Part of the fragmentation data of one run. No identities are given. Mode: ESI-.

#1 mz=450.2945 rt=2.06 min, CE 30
450.298: 100, 395.255: 85, 78.959: 14, 436.274: 13, 196.037: 6, 109.070: 6, 176.076: 6, 140.010: 5, 129.015: 5, 112.038: 5

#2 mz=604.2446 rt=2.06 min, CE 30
61.989: 100, 307.187: 32, 305.248: 21

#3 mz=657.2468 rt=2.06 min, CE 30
577.244: 100

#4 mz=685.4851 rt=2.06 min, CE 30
685.491: 100, 578.246: 5, 657.506: 3, 657.480: 1, 168.011: 1, 577.246: 1, 482.428: 1

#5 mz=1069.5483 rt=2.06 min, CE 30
1069.558: 100

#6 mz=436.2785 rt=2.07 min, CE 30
346.091: 100, 436.276: 60, 319.080: 39, 196.035: 27, 239.235: 15, 140.011: 11, 61.987: 8, 112.041: 7, 233.041: 5

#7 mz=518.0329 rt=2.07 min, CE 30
345.018: 100, 172.004: 49, 345.029: 43, 157.991: 33, 142.085: 17, 265.059: 14

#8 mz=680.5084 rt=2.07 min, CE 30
653.497: 100, 680.508: 46

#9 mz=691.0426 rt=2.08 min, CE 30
345.021: 100, 653.483: 51, 345.000: 22, 112.037: 17, 653.506: 15, 405.206: 8

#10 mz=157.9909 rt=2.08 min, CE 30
79.959: 100, 94.031: 62, 66.035: 10, 59.017: 8, 61.989: 7

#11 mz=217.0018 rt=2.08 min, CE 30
59.014: 100, 156.978: 18, 79.956: 18, 128.076: 13, 112.991: 6, 61.987: 5

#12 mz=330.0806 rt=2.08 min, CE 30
61.987: 100, 169.052: 83, 225.078: 76, 196.037: 71, 194.053: 47, 172.004: 44, 138.007: 40, 128.074: 34, 153.058: 31, 95.011: 29

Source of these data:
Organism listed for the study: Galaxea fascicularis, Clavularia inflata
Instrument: ABI Sciex 6600 TripleTOF
Method: HILIC, negative mode
Material: whole coral holobiont
Treatment: control (27 °C)
Time: 72 h
Sample: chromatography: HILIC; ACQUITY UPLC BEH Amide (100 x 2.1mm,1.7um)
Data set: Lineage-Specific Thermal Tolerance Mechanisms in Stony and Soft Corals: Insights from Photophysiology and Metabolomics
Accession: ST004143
